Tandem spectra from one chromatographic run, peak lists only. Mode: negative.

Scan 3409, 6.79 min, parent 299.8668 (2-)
263.890;100
262.882;28
261.893;55
260.885;14
248.867;19
221.843;43
219.846;23
217.396;27
112.985;38
68.995;13

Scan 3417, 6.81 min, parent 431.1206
431.117;20
411.003;16
390.995;9
231.075;100
215.950;34
199.037;58
173.058;41
171.056;7
160.841;7
143.049;5

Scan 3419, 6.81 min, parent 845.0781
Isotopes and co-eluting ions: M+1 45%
845.075;100
491.673;70
396.899;57
289.114;65
210.966;53
182.092;54
166.791;54
118.131;62

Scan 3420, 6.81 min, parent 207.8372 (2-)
218.064;2
218.036;3
207.838;6
163.847;40
162.839;41
159.860;25
157.863;12
127.870;100
125.872;50

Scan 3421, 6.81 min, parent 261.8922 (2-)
261.893;51
246.869;43
242.919;23
228.903;22
224.908;9
223.840;58
219.846;100
218.029;10
210.892;10
160.842;28

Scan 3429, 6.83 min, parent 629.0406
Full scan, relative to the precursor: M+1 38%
629.040;100
609.029;2
521.018;1
511.847;1
380.832;1
60.931;2
60.926;1

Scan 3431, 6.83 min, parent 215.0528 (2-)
194.987;16
186.897;5
182.860;13
170.871;4
166.992;9
157.863;29
128.995;4
126.881;7
125.873;100
122.893;6

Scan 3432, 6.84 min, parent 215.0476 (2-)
194.988;14
186.898;4
182.858;11
170.870;5
166.992;8
159.042;4
157.863;29
126.880;7
125.872;100
122.893;7

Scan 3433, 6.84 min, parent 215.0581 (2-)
219.111;4
195.007;5
194.988;11
182.861;11
170.871;4
166.992;9
157.863;29
126.881;8
125.872;100
122.894;6

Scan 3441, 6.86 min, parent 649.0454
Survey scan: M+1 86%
649.046;100
629.039;3
580.052;3
435.023;20
387.023;2
367.018;2
347.014;3
301.098;2
215.186;21
213.015;2

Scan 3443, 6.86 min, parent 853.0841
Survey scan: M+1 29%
853.090;100
253.905;19
219.011;91
213.014;25
77.031;19

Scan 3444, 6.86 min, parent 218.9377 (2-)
201.879;15
201.835;35
199.000;23
198.982;19
184.876;13
178.992;16
174.990;41
170.987;13
160.842;100
129.866;17

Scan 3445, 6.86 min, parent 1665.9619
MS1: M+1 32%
1505.961;34
1127.474;36
1082.186;30
712.199;100
383.123;32
135.960;28
130.622;27
130.566;25

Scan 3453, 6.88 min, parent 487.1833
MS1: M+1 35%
487.183;62
259.107;100
196.009;4
173.058;14
124.878;4
85.040;15
73.040;74
60.925;5
60.922;6

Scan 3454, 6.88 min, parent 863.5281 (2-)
702.196;54
702.072;53
644.433;41
435.024;54
301.653;56
213.015;100
75.403;44
66.532;38
60.921;77
60.918;38

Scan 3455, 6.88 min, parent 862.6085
367.022;25
346.802;24
219.107;100
213.014;63
60.905;24

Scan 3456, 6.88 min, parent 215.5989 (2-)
219.087;3
194.988;4
170.871;3
166.993;2
157.863;26
126.880;8
125.872;100
122.894;3

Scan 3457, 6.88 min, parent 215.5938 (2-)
219.088;4
194.987;4
170.870;4
166.992;2
157.863;30
126.880;9
125.872;100
122.893;3

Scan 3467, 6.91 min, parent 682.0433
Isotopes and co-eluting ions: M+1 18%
682.044;49
650.054;11
453.034;100
239.010;6
229.010;6
213.014;29
160.840;4
143.011;16
60.930;7
60.927;6

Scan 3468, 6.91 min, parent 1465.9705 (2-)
1018.607;22
928.027;24
219.008;100
203.691;22
140.212;21
101.711;20

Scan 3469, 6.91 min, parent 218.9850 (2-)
218.985;74
202.887;14
201.835;28
199.000;18
198.982;18
184.876;17
178.992;15
174.989;35
160.842;100
129.866;23

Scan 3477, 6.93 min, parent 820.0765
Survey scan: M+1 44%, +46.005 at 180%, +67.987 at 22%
820.078;82
253.847;11
215.793;33
215.766;100
97.958;12

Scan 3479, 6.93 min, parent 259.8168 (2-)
259.815;2
223.840;62
221.843;100
215.873;7

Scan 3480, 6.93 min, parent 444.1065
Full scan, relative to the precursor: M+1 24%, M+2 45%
444.106;35
409.136;3
219.011;8
162.838;12
160.842;100

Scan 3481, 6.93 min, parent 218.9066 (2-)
202.888;14
201.835;34
198.999;22
198.983;24
178.992;14
174.990;45
170.987;13
160.842;100
158.893;11
129.867;23

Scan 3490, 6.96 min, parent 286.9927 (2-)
286.992;100
266.984;26
257.025;3
246.999;8
238.993;4
236.995;8
226.992;5
216.989;7
60.923;6
59.024;3

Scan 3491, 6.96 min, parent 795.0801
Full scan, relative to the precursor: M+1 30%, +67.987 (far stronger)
795.075;93
706.222;25
266.162;28
219.112;100
213.015;28

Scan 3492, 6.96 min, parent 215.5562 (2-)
217.518;4
194.988;5
182.859;2
170.871;4
166.992;4
157.863;28
126.880;7
125.873;100
122.893;3

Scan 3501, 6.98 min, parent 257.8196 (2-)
257.819;3
221.843;100
219.846;48

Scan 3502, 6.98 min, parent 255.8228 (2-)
219.846;100

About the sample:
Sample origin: Danio rerio
Acquired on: Thermo Q Exactive HF-X Orbitrap
Study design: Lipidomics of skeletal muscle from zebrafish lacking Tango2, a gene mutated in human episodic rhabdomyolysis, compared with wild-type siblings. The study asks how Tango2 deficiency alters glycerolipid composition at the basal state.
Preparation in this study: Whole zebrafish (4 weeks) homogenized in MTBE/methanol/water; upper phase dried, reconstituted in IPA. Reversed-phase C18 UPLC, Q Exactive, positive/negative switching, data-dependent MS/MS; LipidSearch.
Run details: genotype: tango2 mutant; method: reversed phase C18, positive/negative switching, lipidomics; time: 4 weeks; material: muscle
Study: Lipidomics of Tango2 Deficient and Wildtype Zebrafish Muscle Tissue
